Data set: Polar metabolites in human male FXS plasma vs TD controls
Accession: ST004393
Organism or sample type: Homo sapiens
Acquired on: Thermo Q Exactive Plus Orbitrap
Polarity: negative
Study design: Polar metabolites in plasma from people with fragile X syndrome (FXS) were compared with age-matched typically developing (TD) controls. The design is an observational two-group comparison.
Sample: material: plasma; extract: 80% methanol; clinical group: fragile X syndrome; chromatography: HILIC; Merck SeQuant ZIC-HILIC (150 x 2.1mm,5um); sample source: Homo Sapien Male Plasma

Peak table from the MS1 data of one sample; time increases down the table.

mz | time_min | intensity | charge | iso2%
185.046 | 8.94 | 7.3e4 | - | -
224.094 | 8.94 | 7.2e4 | - | -
239.105 | 8.94 | 7.0e4 | - | -
447.038 | 8.94 | 1.7e5 | - | -
291.246 | 8.94 | 9.3e4 | - | -
348.997 | 8.96 | 3.5e5 | - | -
171.005 | 8.96 | 8.8e4 | - | -
344.005 | 8.97 | 4.3e5 | - | -
677.040 | 8.97 | 7.4e4 | - | -
110.975 | 8.99 | 1.6e5 | - | -
172.997 | 8.99 | 1.3e5 | - | -
343.004 | 8.99 | 1.0e5 | - | -
89.036 | 8.99 | 8.4e4 | - | -
122.024 | 9.01 | 6.3e5 | - | -
166.014 | 9.01 | 6.0e5 | 1 | -
93.033 | 9.01 | 5.7e5 | - | -
300.005 | 9.01 | 1.8e5 | - | -
94.991 | 9.01 | 1.1e5 | - | -
180.033 | 9.01 | 1.0e5 | - | -
182.996 | 9.01 | 9.3e4 | - | -
89.013 | 9.01 | 6.9e4 | - | -
265.148 | 9.01 | 2.5e5 | - | -
343.978 | 9.01 | 7.9e4 | - | -
175.024 | 9.03 | 5.3e5 | - | -
108.019 | 9.03 | 5.2e5 | - | -
124.050 | 9.03 | 5.2e5 | - | -
133.051 | 9.03 | 5.2e5 | - | -
78.965 | 9.03 | 3.9e5 | - | -
160.051 | 9.03 | 3.0e5 | - | -
135.030 | 9.03 | 2.6e5 | - | -
139.006 | 9.03 | 2.6e5 | - | -
190.017 | 9.03 | 2.5e5 | - | -
97.039 | 9.03 | 2.3e5 | - | -
138.066 | 9.03 | 2.2e5 | - | -
134.071 | 9.03 | 2.1e5 | - | -
123.019 | 9.03 | 2.0e5 | - | -
150.030 | 9.03 | 1.8e5 | - | -
160.062 | 9.03 | 1.7e5 | - | -
135.011 | 9.03 | 1.6e5 | - | -
164.046 | 9.03 | 1.6e5 | - | -
